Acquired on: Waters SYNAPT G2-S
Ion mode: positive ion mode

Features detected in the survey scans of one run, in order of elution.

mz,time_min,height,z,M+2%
282.092,15.89,3.3e2,-,-
472.443,15.89,3.2e2,-,-
332.304,15.89,3.1e2,-,-
652.559,15.89,3.0e2,-,-
266.993,15.90,3.9e2,-,-
324.982,15.90,3.3e2,-,-
287.088,15.90,3.1e2,-,-
361.066,15.90,2.9e2,-,-
208.094,15.90,2.8e2,-,-
391.201,15.90,2.5e2,-,-
782.137,15.90,2.5e2,-,-
512.409,15.90,2.2e2,-,-
705.116,15.92,6.0e2,-,-
618.339,15.92,2.3e2,-,-
801.244,15.92,2.2e2,-,-
837.235,15.94,5.1e2,-,-
577.118,15.94,2.7e2,-,-
693.167,15.94,2.3e2,-,-
416.033,15.95,4.9e2,-,-
139.913,15.95,3.4e2,-,-
468.380,15.95,2.8e2,-,-
708.120,15.95,2.6e2,-,-
332.949,15.95,2.6e2,-,-
360.384,15.95,2.3e2,-,-
127.074,15.97,4.2e2,-,-
230.137,15.97,3.7e2,-,-
667.584,15.97,2.9e2,-,-
165.111,15.97,2.5e2,-,-
144.100,15.97,2.5e2,-,-
391.206,15.97,2.3e2,-,-
299.105,15.99,3.5e2,-,-
333.059,15.99,3.1e2,-,-
703.499,15.99,2.8e2,-,-
423.470,15.99,2.6e2,-,-
167.153,15.99,2.4e2,-,-
374.373,15.99,2.4e2,-,-
366.401,16.01,5.6e2,-,-
400.979,16.01,5.0e2,-,-
571.592,16.01,4.8e2,-,-
181.168,16.01,4.7e2,-,-
542.560,16.01,3.9e2,-,-
327.377,16.01,3.5e2,-,-
237.074,16.01,2.4e2,-,-
248.056,16.01,2.2e2,-,-
360.333,16.02,4.6e2,-,-
247.036,16.02,3.1e2,-,-
651.567,16.02,2.9e2,-,-
526.423,16.02,2.8e2,-,-
214.252,16.02,2.3e2,-,-
335.336,16.04,5.4e2,-,-
706.130,16.04,4.1e2,-,-
295.125,16.04,4.0e2,-,-
357.008,16.04,3.9e2,-,-
199.178,16.04,3.1e2,-,-
343.988,16.04,2.6e2,-,-
327.197,16.04,2.5e2,-,-
838.222,16.06,5.1e2,-,-
474.460,16.06,5.0e2,-,-
763.195,16.06,2.5e2,-,-
615.170,16.07,3.4e2,-,-
332.353,16.07,3.2e2,-,-
346.067,16.07,2.8e2,-,-
190.141,16.07,2.2e2,-,-
543.559,16.09,2.6e2,-,-
365.105,16.09,2.5e2,-,-
659.973,16.09,2.5e2,-,-
122.080,16.09,2.4e2,-,-
348.321,16.11,5.6e2,-,-
125.069,16.11,3.0e2,-,-
163.073,16.11,2.4e2,-,-
160.900,16.11,2.3e2,-,-
429.235,16.13,2.6e2,-,-
540.155,16.13,2.5e2,-,-
570.450,16.13,2.4e2,-,-
361.067,16.13,2.3e2,-,-
801.240,16.15,5.5e2,-,-
297.041,16.15,4.5e2,-,-
312.359,16.15,4.2e2,-,-
214.250,16.15,3.7e2,-,-
403.405,16.15,2.7e2,-,-
792.664,16.15,2.6e2,-,-
346.071,16.15,2.6e2,-,-
321.128,16.15,2.2e2,-,-
266.995,16.17,5.3e2,-,-
359.121,16.17,4.4e2,-,-
332.305,16.17,3.6e2,-,-
371.059,16.17,3.5e2,-,-
407.180,16.17,2.9e2,-,-
556.431,16.17,2.6e2,-,-
614.162,16.19,3.6e2,-,-
247.038,16.19,2.8e2,-,-
344.110,16.19,2.5e2,-,-
346.345,16.21,3.0e2,-,-
192.136,16.21,2.7e2,-,-
373.062,16.21,2.3e2,-,-
242.280,16.22,3.0e2,-,-
227.180,16.22,2.2e2,-,-
394.435,16.24,4.4e2,-,-
306.303,16.24,4.2e2,-,-
283.045,16.24,3.7e2,-,-
